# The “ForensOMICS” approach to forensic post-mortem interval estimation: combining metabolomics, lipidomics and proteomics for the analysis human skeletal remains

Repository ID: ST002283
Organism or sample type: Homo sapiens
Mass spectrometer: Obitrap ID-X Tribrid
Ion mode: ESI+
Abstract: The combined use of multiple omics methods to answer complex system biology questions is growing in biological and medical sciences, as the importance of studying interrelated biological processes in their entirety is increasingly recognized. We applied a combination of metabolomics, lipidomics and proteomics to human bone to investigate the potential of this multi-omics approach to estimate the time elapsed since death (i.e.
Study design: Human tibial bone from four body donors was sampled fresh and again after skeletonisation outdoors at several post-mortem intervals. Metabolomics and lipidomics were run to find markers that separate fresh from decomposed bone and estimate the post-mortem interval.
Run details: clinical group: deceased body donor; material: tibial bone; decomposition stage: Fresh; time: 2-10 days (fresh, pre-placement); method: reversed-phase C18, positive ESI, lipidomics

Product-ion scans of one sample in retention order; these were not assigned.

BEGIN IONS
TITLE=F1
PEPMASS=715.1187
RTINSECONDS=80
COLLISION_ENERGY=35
89.060 100
133.087 82
177.114 38
87.045 33
221.140 17
97.909 13
377.299 12
406.091 11
232.923 10
307.848 10
84.923 9
END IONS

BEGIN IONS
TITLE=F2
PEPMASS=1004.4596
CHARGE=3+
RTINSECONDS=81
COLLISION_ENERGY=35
173.462 100
173.453 13
199.126 9
177.113 9
251.502 7
478.127 7
263.617 7
291.526 7
161.706 7
209.835 7
201.385 7
221.691 6
246.792 6
163.782 6
193.443 6
219.185 6
182.233 5
END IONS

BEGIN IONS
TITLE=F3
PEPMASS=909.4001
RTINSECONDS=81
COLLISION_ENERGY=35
133.086 100
177.112 59
197.146 54
698.190 53
821.555 47
366.890 46
645.132 41
196.972 36
112.858 30
123.077 30
104.887 25
101.950 22
94.111 20
96.937 20
END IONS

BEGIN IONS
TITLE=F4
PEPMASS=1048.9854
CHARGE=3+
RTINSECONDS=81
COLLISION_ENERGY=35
173.459 100
364.919 10
1880.096 10
1092.346 10
847.708 10
1839.155 10
650.641 10
1098.461 9
586.487 9
172.190 8
280.690 8
END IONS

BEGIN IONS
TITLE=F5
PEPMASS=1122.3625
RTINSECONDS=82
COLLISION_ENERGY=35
133.086 100
669.619 60
299.365 56
789.181 49
477.248 49
207.071 44
245.933 42
143.012 35
133.070 31
133.866 30
END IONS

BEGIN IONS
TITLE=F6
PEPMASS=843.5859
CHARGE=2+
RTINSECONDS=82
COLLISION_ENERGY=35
173.460 100
147.356 43
147.367 22
177.113 20
147.376 19
147.346 17
913.306 17
1477.214 15
147.337 15
568.574 14
1060.046 14
251.500 12
143.633 12
147.386 12
231.584 12
258.799 11
263.946 11
234.175 11
154.212 9
END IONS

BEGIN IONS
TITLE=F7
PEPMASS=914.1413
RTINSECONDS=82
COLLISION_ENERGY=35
173.463 100
173.454 21
683.783 13
221.139 12
878.872 11
839.203 11
914.138 10
287.745 10
786.881 9
221.836 9
644.052 9
680.875 8
209.193 8
182.114 8
277.521 8
300.745 8
205.156 8
321.335 8
END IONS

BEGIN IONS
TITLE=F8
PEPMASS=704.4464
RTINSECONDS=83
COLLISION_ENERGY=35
89.060 100
133.087 56
177.114 23
87.045 20
221.141 19
117.092 11
90.064 10
134.090 9
85.102 9
385.371 7
199.127 7
341.345 5
131.072 5
435.090 5
434.263 5
219.124 5
570.459 5
92.939 5
429.665 4
511.288 4
338.681 4
END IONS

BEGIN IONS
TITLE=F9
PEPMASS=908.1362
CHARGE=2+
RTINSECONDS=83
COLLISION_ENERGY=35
173.460 100
147.353 40
147.363 20
147.344 18
147.374 17
147.335 14
1663.627 14
208.277 14
295.791 14
255.650 14
371.867 13
360.673 12
367.868 12
200.965 12
147.253 12
250.050 11
221.268 11
END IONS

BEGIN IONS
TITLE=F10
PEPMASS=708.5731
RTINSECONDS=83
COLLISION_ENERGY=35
663.461 100
607.397 75
89.061 31
551.334 22
495.272 19
133.087 18
227.203 13
177.114 11
87.045 10
439.208 7
383.145 7
369.356 7
543.076 5
139.884 5
432.014 5
334.375 5
306.806 5
END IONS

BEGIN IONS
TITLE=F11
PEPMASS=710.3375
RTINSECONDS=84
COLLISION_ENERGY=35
89.060 100
133.087 82
87.045 61
177.114 49
124.082 25
505.665 21
100.121 17
112.975 16
END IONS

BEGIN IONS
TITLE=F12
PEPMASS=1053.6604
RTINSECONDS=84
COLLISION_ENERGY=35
458.832 100
260.281 97
306.814 94
838.173 91
504.617 90
464.217 89
171.077 87
359.430 87
302.217 85
133.086 77
161.018 69
127.086 60
113.048 57
END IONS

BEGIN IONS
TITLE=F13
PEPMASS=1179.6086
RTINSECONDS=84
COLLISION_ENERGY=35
955.726 100
676.620 100
414.336 95
577.299 92
545.798 91
721.906 86
565.878 86
301.145 85
339.230 75
173.950 73
170.096 61
109.129 53
115.882 51
END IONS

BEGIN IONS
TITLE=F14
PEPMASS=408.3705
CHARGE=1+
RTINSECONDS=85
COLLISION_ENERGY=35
195.123 100
89.060 79
196.127 56
332.346 39
80.948 38
392.351 38
273.044 35
241.067 33
154.059 33
END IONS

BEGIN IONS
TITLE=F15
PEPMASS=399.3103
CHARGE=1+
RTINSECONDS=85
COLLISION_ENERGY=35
399.310 100
71.085 6
129.054 6
280.221 5
212.873 4
END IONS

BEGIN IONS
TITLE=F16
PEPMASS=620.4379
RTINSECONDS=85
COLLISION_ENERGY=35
620.444 100
89.060 21
603.412 15
133.086 13
87.044 10
177.112 9
227.201 7
155.053 7
81.981 7
220.758 6
131.004 6
354.954 6
127.954 6
END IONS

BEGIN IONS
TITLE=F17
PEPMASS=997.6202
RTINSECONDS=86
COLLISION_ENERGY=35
133.086 100
366.190 72
444.825 64
319.687 57
220.811 53
222.806 49
164.028 45
152.866 40
144.850 39
136.132 39
102.053 36
END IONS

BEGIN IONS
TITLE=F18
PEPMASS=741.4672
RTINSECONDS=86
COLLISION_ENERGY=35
89.060 100
133.086 94
177.113 68
461.487 57
417.217 57
488.560 56
158.920 53
295.277 52
415.779 49
267.894 49
158.930 48
301.044 47
140.109 41
121.115 37
93.067 27
END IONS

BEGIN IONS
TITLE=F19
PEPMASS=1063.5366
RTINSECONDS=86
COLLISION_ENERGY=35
426.886 100
712.312 98
531.491 95
171.076 94
639.096 85
297.268 82
615.797 82
207.948 81
366.053 80
202.118 77
521.218 77
284.240 76
187.884 73
129.103 71
181.177 70
119.902 60
123.951 56
END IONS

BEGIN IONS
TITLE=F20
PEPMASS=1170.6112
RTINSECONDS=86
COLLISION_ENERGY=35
171.077 100
1081.360 70
700.229 67
1068.099 64
700.538 57
474.783 55
404.780 54
192.111 54
232.108 53
227.879 53
223.967 50
228.924 48
130.055 40
134.935 38
END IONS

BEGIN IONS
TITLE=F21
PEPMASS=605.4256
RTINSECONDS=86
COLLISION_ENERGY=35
605.425 100
572.250 5
459.518 4
END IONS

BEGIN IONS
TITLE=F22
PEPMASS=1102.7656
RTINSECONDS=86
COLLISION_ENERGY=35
1039.537 100
978.440 98
915.478 91
129.102 85
148.113 83
116.029 53
104.946 50
104.950 45
104.051 42
END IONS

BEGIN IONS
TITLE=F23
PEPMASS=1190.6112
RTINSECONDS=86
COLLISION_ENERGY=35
304.300 100
155.082 98
497.713 95
171.077 88
720.808 87
649.817 85
250.891 82
283.225 81
258.801 71
END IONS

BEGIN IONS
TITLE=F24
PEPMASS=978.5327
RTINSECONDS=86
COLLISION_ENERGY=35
487.330 100
796.984 97
444.992 94
677.426 92
875.564 90
459.143 90
553.596 81
221.068 80
272.761 80
227.200 74
175.095 67
147.005 65
150.871 56
125.045 54
END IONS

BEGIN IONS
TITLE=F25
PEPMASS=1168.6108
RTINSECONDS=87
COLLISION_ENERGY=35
133.086 100
171.077 69
1045.280 61
177.113 55
624.371 55
784.600 54
641.821 53
297.813 53
612.107 50
353.083 49
243.956 47
341.344 46
1040.263 44
117.091 40
153.184 39
162.970 37
146.012 35
END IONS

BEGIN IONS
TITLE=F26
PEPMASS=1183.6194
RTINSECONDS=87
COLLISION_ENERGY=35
1183.613 100
171.076 64
1056.075 61
630.563 57
414.063 50
688.619 48
390.041 48
375.808 47
255.793 46
284.127 43
198.009 43
153.022 40
149.170 39
END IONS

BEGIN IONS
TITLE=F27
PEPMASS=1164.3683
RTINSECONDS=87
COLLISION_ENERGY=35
1147.778 100
1075.575 90
512.749 85
143.082 81
687.708 79
601.058 78
304.957 76
751.428 75
151.867 65
155.082 62
145.965 61
120.081 53
END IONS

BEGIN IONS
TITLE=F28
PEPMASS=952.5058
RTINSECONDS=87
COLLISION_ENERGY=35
133.086 100
461.126 83
764.940 83
387.945 78
230.004 72
413.319 64
158.104 52
120.947 44
99.874 42
END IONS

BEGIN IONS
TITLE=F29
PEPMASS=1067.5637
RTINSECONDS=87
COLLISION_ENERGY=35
1015.855 100
581.718 88
163.089 86
252.074 84
373.081 83
171.077 82
170.196 69
163.846 62
END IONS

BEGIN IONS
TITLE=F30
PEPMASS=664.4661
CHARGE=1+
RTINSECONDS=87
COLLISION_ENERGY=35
664.469 100
133.086 14
89.060 14
647.437 11
608.401 10
496.272 9
177.113 9
440.208 6
552.333 5
147.081 5
227.201 5
384.148 5
277.216 5
350.023 4
260.073 4
232.257 4
314.663 4
373.752 4
221.138 4
578.958 4
253.074 4
159.963 4
END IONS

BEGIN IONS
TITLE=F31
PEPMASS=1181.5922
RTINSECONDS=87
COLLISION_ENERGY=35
494.053 100
185.117 96
355.066 93
183.149 87
171.076 87
608.439 86
249.260 82
288.362 76
160.845 75
159.995 65
END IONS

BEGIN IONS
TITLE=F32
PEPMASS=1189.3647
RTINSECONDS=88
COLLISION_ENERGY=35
171.077 100
127.087 86
314.206 79
1182.679 69
191.795 64
458.957 63
233.872 62
322.274 60
163.046 58
180.862 55
155.082 54
138.925 51
131.901 48
END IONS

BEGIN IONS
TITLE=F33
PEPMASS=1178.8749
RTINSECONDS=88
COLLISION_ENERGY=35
155.082 100
1134.547 85
948.903 85
1146.311 78
443.906 75
392.913 75
242.150 70
778.286 70
575.444 69
361.301 66
447.382 64
129.103 56
136.173 55
212.953 53
161.185 50
136.167 47
143.118 47
END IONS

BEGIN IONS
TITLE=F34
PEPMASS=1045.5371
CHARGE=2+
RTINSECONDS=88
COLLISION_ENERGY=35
173.462 100
1045.532 17
1211.791 7
1039.518 7
184.099 5
249.624 5
879.741 5
691.332 5
266.827 5
163.159 5
171.077 5
221.692 5
338.691 5
372.259 5
185.642 4
198.902 4
END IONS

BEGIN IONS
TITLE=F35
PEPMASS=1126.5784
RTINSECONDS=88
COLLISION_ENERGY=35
171.077 100
1126.573 91
1051.970 59
129.103 54
1105.578 53
1021.355 52
540.868 50
294.290 49
240.269 47
206.797 43
173.116 39
109.977 39
244.831 38
155.082 35
113.929 30
113.043 30
END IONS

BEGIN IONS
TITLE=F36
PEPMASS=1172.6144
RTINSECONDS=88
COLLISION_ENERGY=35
1172.602 100
171.077 66
636.754 39
362.920 39
976.496 37
728.577 35
554.646 32
216.818 32
192.789 32
162.006 27
145.894 24
120.028 21
END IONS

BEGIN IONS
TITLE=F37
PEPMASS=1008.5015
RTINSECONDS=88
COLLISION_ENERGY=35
133.086 100
177.112 82
127.087 75
566.333 75
968.498 69
395.135 68
266.781 66
313.310 65
163.189 62
285.692 60
130.126 54
124.107 51
103.882 42
END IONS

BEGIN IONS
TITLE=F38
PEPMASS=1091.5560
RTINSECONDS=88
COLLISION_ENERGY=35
171.077 100
804.063 79
693.307 74
510.228 73
520.623 70
544.446 66
278.172 64
899.842 60
283.140 59
237.193 59
129.102 59
163.896 59
162.882 49
113.984 36
END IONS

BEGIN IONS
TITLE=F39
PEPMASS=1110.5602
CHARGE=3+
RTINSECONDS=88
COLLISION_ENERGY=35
173.458 100
1110.567 39
1104.553 8
171.076 8
1570.027 7
1281.671 6
1096.693 6
709.906 6
393.770 6
1118.775 6
1012.913 6
366.214 5
211.145 5
425.980 5
277.160 5
210.233 4
191.861 4
END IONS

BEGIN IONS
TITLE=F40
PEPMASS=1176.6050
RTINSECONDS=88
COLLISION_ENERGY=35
1176.602 100
171.077 70
155.082 46
488.657 43
1117.032 40
302.678 38
448.712 38
234.776 35
270.085 35
349.868 34
245.847 33
268.286 33
217.204 32
166.181 27
125.020 25
129.103 25
115.050 22
END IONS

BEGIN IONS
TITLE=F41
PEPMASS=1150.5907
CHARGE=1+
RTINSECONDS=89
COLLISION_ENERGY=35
1150.579 100
710.963 39
127.087 38
171.077 38
245.997 32
1064.751 31
772.978 31
374.701 29
428.112 29
310.026 29
813.672 28
243.046 28
298.854 27
343.196 27
155.082 25
146.051 25
END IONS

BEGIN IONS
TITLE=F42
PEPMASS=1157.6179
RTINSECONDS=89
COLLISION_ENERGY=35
1152.837 100
171.077 88
863.901 78
244.277 73
247.762 72
143.082 71
240.120 70
169.133 69
147.821 64
127.087 54
127.136 49
123.857 47
124.095 47
END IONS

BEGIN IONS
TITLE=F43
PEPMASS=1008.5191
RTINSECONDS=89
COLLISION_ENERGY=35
991.717 100
155.082 91
133.086 87
127.087 84
171.077 83
454.039 78
279.240 64
183.069 63
125.936 49
120.040 42
END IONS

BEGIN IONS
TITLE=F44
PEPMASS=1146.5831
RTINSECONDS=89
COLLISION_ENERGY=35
1146.581 100
1134.587 37
600.170 33
450.446 31
171.077 31
141.826 30
275.852 28
215.956 27
173.974 25
127.087 24
174.802 24
END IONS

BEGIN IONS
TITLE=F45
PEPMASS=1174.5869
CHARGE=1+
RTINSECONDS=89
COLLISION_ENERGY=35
1174.600 100
155.082 20
1025.534 19
799.418 19
171.077 19
127.087 17
637.736 17
671.205 16
1141.264 15
972.049 15
260.026 15
272.058 14
972.183 14
533.391 14
190.162 14
493.295 14
278.046 13
318.210 13
165.153 11
151.031 11
133.842 10
115.087 10
END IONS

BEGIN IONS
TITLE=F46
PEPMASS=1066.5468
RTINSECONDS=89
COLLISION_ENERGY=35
1066.553 100
171.077 43
169.098 25
803.571 24
129.102 24
957.507 23
902.429 23
361.342 22
375.750 22
433.351 22
127.087 21
447.333 21
227.778 20
107.118 16
137.032 16
112.113 13
END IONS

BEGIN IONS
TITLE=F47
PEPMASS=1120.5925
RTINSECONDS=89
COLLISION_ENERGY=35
171.077 100
432.190 83
128.071 83
875.285 80
800.989 79
596.267 77
466.913 75
648.131 72
277.785 71
491.372 66
181.097 64
192.106 64
155.071 54
157.919 53
118.898 52
108.893 39
END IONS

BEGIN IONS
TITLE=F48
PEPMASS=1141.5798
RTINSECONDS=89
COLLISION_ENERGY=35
1141.581 100
171.077 16
1112.260 14
553.324 12
595.744 11
310.005 11
158.011 10
155.082 10
143.083 10
145.119 9
148.987 9
127.087 8
142.051 8
128.071 8
111.043 7
END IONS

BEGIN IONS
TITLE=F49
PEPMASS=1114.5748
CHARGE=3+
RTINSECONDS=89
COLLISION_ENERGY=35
173.462 100
1114.579 60
1108.561 11
171.077 10
1109.227 9
736.248 8
294.156 7
165.356 7
836.741 7
225.859 7
801.890 7
919.100 7
1047.958 6
740.978 6
265.353 6
248.006 6
315.925 6
188.444 5
185.496 5
END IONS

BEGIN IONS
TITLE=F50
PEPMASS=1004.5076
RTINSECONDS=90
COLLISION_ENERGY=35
155.082 100
143.082 90
708.713 61
129.102 59
480.482 58
171.077 58
262.093 56
410.303 53
658.994 51
127.086 51
184.859 50
182.803 50
181.171 49
184.065 43
118.087 37
103.126 30
98.963 27
END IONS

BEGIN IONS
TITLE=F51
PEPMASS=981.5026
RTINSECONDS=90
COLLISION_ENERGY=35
981.517 100
616.882 36
171.077 35
826.644 33
155.082 29
135.848 26
127.086 25
134.167 24
120.081 22
108.095 20
115.995 17
END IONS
